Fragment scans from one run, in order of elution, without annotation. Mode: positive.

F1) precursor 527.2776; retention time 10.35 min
527.2759 100
452.8532 2
434.7924 1
427.2111 2
426.2145 11
425.2090 39
400.4707 2
367.1367 2
365.1324 12
332.0635 2
329.8839 2
294.8839 1
278.1095 2
265.0535 1
255.1043 1
208.0907 2
203.0659 2
202.0644 1
189.0568 6
173.0613 2
162.1340 2
161.1325 7
159.0450 2
145.1016 2
134.1080 1
121.1011 1
109.1035 1
81.0694 1

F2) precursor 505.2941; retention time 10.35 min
468.9818 9
458.8168 8
455.7240 10
404.2329 29
403.2299 100
352.1016 12
347.1671 11
323.0236 8
308.1395 10
299.0942 15
293.1164 15
281.1203 11
281.0782 7
269.1043 8
265.0750 9
255.1031 14
249.1549 10
243.1035 11
213.1733 12
203.0767 8
199.0365 9
189.0581 36
173.1354 10
161.1329 89
159.1181 11
147.0937 9
131.0501 13
119.0881 16

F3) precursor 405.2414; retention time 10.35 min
403.2264 17
394.7549 9
374.1083 7
370.4186 8
325.6573 9
323.1592 13
309.1121 8
295.1396 18
281.1177 10
269.1139 12
267.1041 8
266.0536 8
261.1801 8
257.0678 8
256.0996 9
255.1010 26
243.1022 15
229.0843 18
215.0720 11
204.0686 8
203.0737 8
199.0344 9
189.0551 100
173.0605 11
162.1377 8
161.1292 30
159.0420 10
131.0507 10

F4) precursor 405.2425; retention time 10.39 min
405.2451 76
387.2794 12
387.2248 7
373.1523 7
295.1377 16
281.1127 8
271.1255 7
270.1215 13
269.1181 42
257.0813 11
256.1069 9
255.0999 52
245.9157 9
245.1595 7
244.1066 9
243.1066 19
240.0802 10
229.0834 28
215.0688 17
203.0730 45
190.0600 8
189.0549 100
187.0724 8
181.0679 7
179.9871 8
175.0397 12
163.1499 20
159.0716 7

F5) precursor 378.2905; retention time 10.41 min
378.2895 100
361.2494 3
360.3274 5
360.2516 9
359.3199 21
359.2499 23
351.7104 2
343.3114 2
342.3079 7
341.3057 31
341.2335 15
311.1823 2
268.2708 5
267.2715 11
254.1715 2
249.2562 3
245.1579 5
193.0445 2
167.0254 4
149.0112 5
123.1183 3
121.0311 7
112.0286 3
109.1026 4
95.0847 4
85.1000 3
85.0872 2
81.0689 4

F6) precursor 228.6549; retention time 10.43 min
215.0707 8
213.0591 20
201.0940 22
199.0873 7
190.0982 7
188.0402 8
187.0751 17
187.0406 42
185.0999 7
183.0810 8
181.9752 14
175.1139 7
175.0388 100
173.0587 17
171.0394 7
169.0639 9
167.0290 9
163.9656 25
159.0428 14
152.0607 8
147.0405 7
132.0895 7
131.0029 11
128.9476 7
127.0411 7
113.9589 8
100.9947 7
95.0820 7

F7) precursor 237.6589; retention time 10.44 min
231.9218 9
226.1508 91
221.8952 8
220.1620 12
219.0743 6
217.1478 100
217.0291 6
214.0095 9
212.9424 15
208.2407 13
208.1439 27
173.0738 8
167.1754 12
167.0238 42
149.0120 65
131.0029 23
123.1147 9
123.0998 8
113.0404 13
112.9904 9
109.1026 7
97.0971 11
95.0832 20
90.9750 6

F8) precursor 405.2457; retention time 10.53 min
405.2448 100
403.2313 10
398.8353 9
380.9425 10
362.2765 9
359.1926 13
346.2419 17
345.1801 16
309.1527 9
307.1387 9
303.0505 8
302.8947 13
291.1111 9
281.1216 19
277.1234 9
266.0777 9
244.1024 31
243.0998 69
227.0686 23
196.0503 9
195.0297 10
189.0499 25
162.1255 13
161.1274 10
157.0980 11
139.8861 9
131.0503 10
115.0534 12

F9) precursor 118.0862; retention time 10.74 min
118.0866 100
76.9286 7

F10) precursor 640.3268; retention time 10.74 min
640.3294 86
534.7213 5
513.2534 4
498.7632 5
415.0618 4
398.2648 4
397.2616 11
396.2539 55
337.0957 4
329.1973 4
328.1853 18
287.9589 4
245.0879 5
203.0709 74
189.0514 7
187.0405 6
175.0403 4
167.0523 11
166.0489 100
163.1469 4
161.1286 4
158.9944 4
150.0524 9
149.1371 4
135.1137 4
121.1020 6
121.0292 5
107.0876 4

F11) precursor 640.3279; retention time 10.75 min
640.3292 100
397.2584 14
396.2534 53
396.1872 2
379.2095 2
329.1888 2
328.1912 11
234.1136 8
206.1467 2
204.0728 7
203.0708 41
196.0798 2
187.0410 3
176.0420 4
175.0386 6
168.0628 2
167.0542 4
166.0508 54
163.1452 5
161.1326 3
150.0536 4
146.0932 2
121.0298 5
107.0834 2

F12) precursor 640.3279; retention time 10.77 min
640.3267 100
571.2963 2
398.2627 2
397.2567 11
396.2538 53
342.8835 2
329.1899 4
328.1894 13
328.1590 3
246.0863 2
234.1125 8
215.0675 2
204.0752 5
203.0707 28
175.0412 3
173.1303 2
167.0523 5
166.0501 53
164.1470 3
163.1509 8
161.1324 3
150.0571 7
121.0270 5

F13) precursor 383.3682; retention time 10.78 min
383.3683 100
381.1371 17
363.7244 9
361.2973 14
359.8103 10
339.2751 12
313.1553 9
300.7987 12
278.2111 11
260.0393 9
257.2285 10
254.0149 9
235.9109 10
218.1097 11
213.1766 14
204.8807 9
185.0621 11
176.1473 9
175.1553 15
165.1647 10
161.1367 20
157.0725 10
152.1403 10
147.1154 21
134.0599 11
125.0707 10
121.1002 14
113.1343 9

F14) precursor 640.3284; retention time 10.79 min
640.3256 100
611.3094 5
591.1896 5
560.1016 7
546.8251 5
397.2581 14
396.2531 47
329.1885 6
328.1953 18
324.7644 5
320.1380 5
254.1159 6
245.0858 6
234.1156 5
204.0749 14
203.0689 44
189.0522 7
187.0430 11
175.0401 8
167.0529 9
166.0494 86
166.0255 6
164.1455 5
161.1350 12
150.0522 16
121.1017 11
121.0283 13
95.0797 6

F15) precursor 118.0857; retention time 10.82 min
118.0859 100
117.9833 6
117.9579 18
117.0823 5
116.9693 12

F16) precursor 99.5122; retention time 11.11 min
99.5117 49
97.0082 100
88.0042 33

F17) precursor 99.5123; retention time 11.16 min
99.5131 28
97.0106 100
88.0041 21

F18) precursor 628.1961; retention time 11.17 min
450.8263 8
447.1245 10
446.1260 9
445.1184 45
430.0909 7
397.3885 16
375.0842 12
374.0996 10
373.1000 17
372.0972 23
371.1029 100
361.0285 13
359.0334 9
357.0698 22
356.0674 11
355.0721 81
299.0587 32
298.0728 8
297.0830 16
285.0107 22
281.0508 13
278.3019 7
266.9965 10
226.0397 10
225.0436 47
224.0647 7
223.0644 65
209.0165 7

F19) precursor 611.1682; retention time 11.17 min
529.4110 14
476.3574 13
446.1196 18
445.1216 45
434.2083 12
373.0958 29
372.1042 24
371.1017 100
361.0233 11
360.0332 13
355.0643 39
339.1918 13
337.2748 13
335.2550 29
299.0602 27
297.0834 16
285.0058 36
276.8579 12
268.9780 12
266.9974 12
225.0381 15
223.0665 71
221.1416 13
167.0462 12
163.9156 15
163.1523 11
149.0450 17
131.0881 10

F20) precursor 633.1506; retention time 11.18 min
633.1498 100
631.4361 7
630.6860 5
623.1509 5
592.0071 5
589.2621 7
587.2465 6
587.0585 6
462.8474 7
450.1440 7
372.1060 9
361.0257 7
338.1169 8
337.1223 5
324.1111 5
297.0841 8
259.1032 5
251.0353 6
229.0934 5
227.0426 5
226.0454 9
225.0440 6
223.0540 11
211.1192 5
182.0496 6
149.0449 6
131.0322 5
87.0460 5

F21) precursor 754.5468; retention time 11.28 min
754.5435 100
752.0346 2
751.5283 1
750.1396 1
727.3026 1
721.5969 1
705.3613 1
689.6835 1
649.6311 1
631.6169 1
630.2524 1
597.4824 1
575.4936 1
527.9390 1
497.3530 1
466.9395 1
421.1427 1
396.0368 1
395.1421 1
346.7902 1
322.3205 1
299.1339 1
219.0199 1
213.0733 1
184.0720 8
160.1437 1
150.0555 1
135.1189 1

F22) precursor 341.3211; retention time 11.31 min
341.3239 100
339.3439 6
335.0621 6
331.2945 9
329.2383 12
329.1806 14
303.1438 8
284.3038 8
284.0545 10
272.8777 8
269.9836 8
257.2307 6
254.2834 7
243.0563 8
220.9380 12
203.1825 8
189.1640 7
163.1502 7
163.0700 11
162.9107 8
159.1154 7
149.1357 15
148.1202 8
145.0967 7
143.1053 6
117.9579 7
96.0874 9
93.0711 8

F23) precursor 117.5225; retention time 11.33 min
106.9481 33
94.9466 52
93.9454 64
91.0533 100
76.9324 64

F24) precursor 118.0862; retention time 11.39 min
118.0857 100
76.9313 7

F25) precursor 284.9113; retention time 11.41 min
283.2877 32
283.2671 27
279.8924 62
273.0688 66
269.1871 28
266.0821 32
262.8956 24
261.8986 100
249.2536 35
243.8859 30
243.2912 31
240.8707 28
238.0040 99
237.0664 45
230.8761 31
219.9899 26
218.1575 26
217.9794 31
203.0410 87
203.0033 31
197.9839 27
189.0424 27
169.0988 37
166.9833 30
149.9787 27
145.0142 34
109.1016 27
81.0667 37

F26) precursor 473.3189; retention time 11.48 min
473.3232 67
433.7483 5
417.2532 37
414.2703 5
411.0062 5
404.9454 4
389.9122 5
375.7196 6
362.1995 13
361.1918 100
360.9900 5
356.3805 7
324.0819 5
312.1350 4
306.1306 5
305.8143 5
305.1310 53
283.1804 4
250.0873 5
250.0643 4
249.0666 44
242.0142 5
229.0537 4
189.0529 5
155.1429 5
135.1166 5
134.0347 7
96.0306 7

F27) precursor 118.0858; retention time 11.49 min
118.1222 5
118.0855 100
117.9783 14
117.9569 11
117.1017 4
117.0607 5
116.9718 30
116.9435 4

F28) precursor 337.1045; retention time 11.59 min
337.1043 100
325.2505 7
314.9061 8
312.7865 4
295.1503 7
292.8888 4
287.9555 5
284.2928 5
280.0414 10
255.8276 6
252.0707 5
247.2490 7
212.2056 7
184.8822 5
159.1265 11
128.9807 5

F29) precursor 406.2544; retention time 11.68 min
406.2524 42
396.7455 15
396.2388 28
396.1880 10
395.7464 45
395.7048 10
395.2444 85
394.7466 100
386.7369 40
386.2530 34
385.7430 93
385.6798 10
384.2406 15
381.8261 12
303.1542 11
284.0380 12
281.1004 12
251.0137 12
242.1487 11
219.0526 10
209.1359 12
204.0176 12
195.0179 11
168.9659 11
145.0486 12
144.0132 11
133.9761 10
81.0311 15

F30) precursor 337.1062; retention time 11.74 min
337.1050 100
335.1925 9
332.6877 17
324.2414 6
321.1365 12
312.8785 9
300.9361 7
291.8658 7
290.8624 14
289.8873 10
288.8645 8
277.1320 10
253.8937 10
241.8931 18
210.8731 10
203.0084 8
194.9022 5
186.8847 8

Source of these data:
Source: Citrus sinensis
MS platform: maXis 4G
Study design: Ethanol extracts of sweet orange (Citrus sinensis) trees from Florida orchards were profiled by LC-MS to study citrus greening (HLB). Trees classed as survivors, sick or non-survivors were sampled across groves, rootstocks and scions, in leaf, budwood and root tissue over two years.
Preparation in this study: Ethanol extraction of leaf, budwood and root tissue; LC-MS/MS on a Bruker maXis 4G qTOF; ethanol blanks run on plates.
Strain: Parson Brown scion
Setting: orchard grove
Disease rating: 4.5
Extract: ethanol
Genotype: rootstock Sour Orange
Health: Sick
Material: Roots
Dataset: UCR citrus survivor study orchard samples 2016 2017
